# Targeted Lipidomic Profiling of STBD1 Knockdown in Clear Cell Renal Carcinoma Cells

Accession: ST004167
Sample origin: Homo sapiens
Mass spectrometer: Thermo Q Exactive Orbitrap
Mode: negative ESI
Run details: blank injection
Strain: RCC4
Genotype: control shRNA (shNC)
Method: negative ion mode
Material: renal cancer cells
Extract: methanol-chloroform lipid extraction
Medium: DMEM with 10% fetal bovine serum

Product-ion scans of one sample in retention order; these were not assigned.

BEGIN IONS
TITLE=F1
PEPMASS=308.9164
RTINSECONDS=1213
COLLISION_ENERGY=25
104.9526 100
220.8534 24
172.9400 12
88.8662 10
112.9847 10
138.1561 9
END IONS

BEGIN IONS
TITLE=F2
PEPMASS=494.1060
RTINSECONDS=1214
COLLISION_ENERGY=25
458.1311 100
494.1075 62
456.1325 44
222.8508 27
383.1064 15
220.8530 12
397.7018 10
175.9749 10
215.7802 10
END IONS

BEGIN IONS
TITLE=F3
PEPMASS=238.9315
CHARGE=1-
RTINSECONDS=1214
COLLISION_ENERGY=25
102.9555 100
195.1388 11
112.9840 8
90.0686 3
188.1999 3
END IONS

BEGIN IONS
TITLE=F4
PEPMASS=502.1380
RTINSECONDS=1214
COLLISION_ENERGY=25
456.1328 100
220.8530 22
93.0412 8
114.0639 7
END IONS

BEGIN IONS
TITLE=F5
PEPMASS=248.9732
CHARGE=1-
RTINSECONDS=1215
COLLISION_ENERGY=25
248.9731 100
112.9844 1
END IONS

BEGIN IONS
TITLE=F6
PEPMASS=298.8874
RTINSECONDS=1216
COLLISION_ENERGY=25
94.9237 100
104.9523 25
102.9554 21
258.7185 7
173.0344 7
END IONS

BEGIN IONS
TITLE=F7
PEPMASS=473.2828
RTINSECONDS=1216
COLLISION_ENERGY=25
473.2803 100
335.3333 10
228.0784 9
403.9275 8
END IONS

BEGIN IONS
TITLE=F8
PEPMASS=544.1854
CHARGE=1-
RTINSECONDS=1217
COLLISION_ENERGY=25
498.1809 100
262.8995 26
260.7656 23
337.6702 22
131.8511 21
518.5967 21
END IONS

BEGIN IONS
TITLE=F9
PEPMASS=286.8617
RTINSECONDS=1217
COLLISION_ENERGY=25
92.9267 100
102.9552 10
150.8854 8
235.0309 7
197.8967 6
114.8617 5
93.9324 5
END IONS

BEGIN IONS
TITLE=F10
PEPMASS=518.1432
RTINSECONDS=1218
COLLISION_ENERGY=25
409.1372 100
119.9458 52
125.8730 30
444.1609 28
END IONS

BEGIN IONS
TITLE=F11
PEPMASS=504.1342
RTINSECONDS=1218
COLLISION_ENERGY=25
458.1306 100
231.9314 42
222.8497 34
187.5071 16
127.4399 15
76.1781 14
END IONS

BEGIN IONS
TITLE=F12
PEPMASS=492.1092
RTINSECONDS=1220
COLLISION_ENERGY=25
456.1330 100
492.1094 39
220.8529 27
383.1040 11
168.8626 7
END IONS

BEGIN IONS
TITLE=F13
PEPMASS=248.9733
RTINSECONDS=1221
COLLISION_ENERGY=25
248.9732 100
112.9846 1
END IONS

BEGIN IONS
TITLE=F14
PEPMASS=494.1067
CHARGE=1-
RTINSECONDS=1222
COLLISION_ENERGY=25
458.1306 100
494.1065 93
456.1323 53
222.8511 31
221.9042 16
99.1129 14
245.8878 12
97.0462 12
END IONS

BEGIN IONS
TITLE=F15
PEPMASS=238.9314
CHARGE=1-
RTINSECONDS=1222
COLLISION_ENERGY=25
102.9555 100
195.1384 9
112.9842 9
164.8949 4
END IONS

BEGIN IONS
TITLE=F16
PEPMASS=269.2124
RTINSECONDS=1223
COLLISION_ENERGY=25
269.2124 100
149.0961 16
92.9259 16
94.9232 16
107.0486 10
95.0298 6
END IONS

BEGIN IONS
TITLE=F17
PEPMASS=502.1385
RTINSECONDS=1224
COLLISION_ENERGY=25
456.1335 100
220.8532 22
270.8060 14
394.7816 13
END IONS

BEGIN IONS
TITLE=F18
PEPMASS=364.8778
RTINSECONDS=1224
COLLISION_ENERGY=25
92.9266 100
102.9555 60
228.9030 21
77.9551 14
229.0212 13
END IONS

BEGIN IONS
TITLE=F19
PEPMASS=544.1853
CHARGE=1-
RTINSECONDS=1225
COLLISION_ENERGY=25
498.1773 100
302.1354 21
250.8749 21
274.0035 19
86.9651 18
END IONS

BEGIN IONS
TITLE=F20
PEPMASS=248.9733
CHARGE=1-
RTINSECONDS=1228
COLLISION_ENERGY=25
248.9731 100
112.9844 1
END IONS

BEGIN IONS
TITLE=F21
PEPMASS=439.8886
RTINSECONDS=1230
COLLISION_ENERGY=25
235.9260 100
145.9295 11
112.9840 9
336.2276 8
END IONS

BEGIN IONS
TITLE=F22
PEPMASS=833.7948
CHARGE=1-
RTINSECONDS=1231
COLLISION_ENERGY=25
746.7617 100
734.7635 91
787.7803 12
156.1497 7
677.7044 5
795.8477 5
112.9842 5
248.9608 5
82.9749 4
743.0525 4
584.5486 4
576.3491 4
266.7678 4
268.9543 3
100.0312 3
END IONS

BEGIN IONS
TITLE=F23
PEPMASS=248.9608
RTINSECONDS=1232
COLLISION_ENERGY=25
112.9844 100
END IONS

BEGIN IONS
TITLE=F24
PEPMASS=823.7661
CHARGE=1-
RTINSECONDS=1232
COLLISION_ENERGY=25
112.9842 100
636.8420 76
93.9645 64
81.9885 63
END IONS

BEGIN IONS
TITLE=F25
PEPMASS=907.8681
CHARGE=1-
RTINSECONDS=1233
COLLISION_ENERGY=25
734.7609 100
112.9841 64
861.8513 49
449.9112 34
180.9967 33
632.1264 33
427.3990 29
END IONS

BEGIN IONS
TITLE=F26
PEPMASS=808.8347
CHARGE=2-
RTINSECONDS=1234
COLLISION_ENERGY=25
248.9604 100
316.9477 67
112.9842 55
97.4768 37
384.9348 27
180.9729 21
452.9217 12
403.7616 9
757.6113 8
189.3648 7
282.7730 7
79.9302 6
END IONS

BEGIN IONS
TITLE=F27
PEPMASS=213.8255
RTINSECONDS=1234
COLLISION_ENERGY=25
213.8254 100
78.9167 11
80.9146 11
END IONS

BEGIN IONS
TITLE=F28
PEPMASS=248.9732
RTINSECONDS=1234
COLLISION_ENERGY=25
248.9731 100
112.9844 3
END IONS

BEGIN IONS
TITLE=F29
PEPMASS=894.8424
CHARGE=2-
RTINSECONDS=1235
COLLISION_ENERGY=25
112.9844 100
248.9611 72
97.4747 29
384.9378 25
97.4813 23
316.9476 23
180.9727 19
452.9188 17
1646.3552 17
255.4822 16
1568.4155 15
191.0680 13
117.5293 13
END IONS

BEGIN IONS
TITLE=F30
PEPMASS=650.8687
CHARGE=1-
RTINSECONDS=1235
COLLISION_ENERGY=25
242.9434 100
174.9555 83
310.9303 32
378.9152 12
220.2220 11
515.0000 10
END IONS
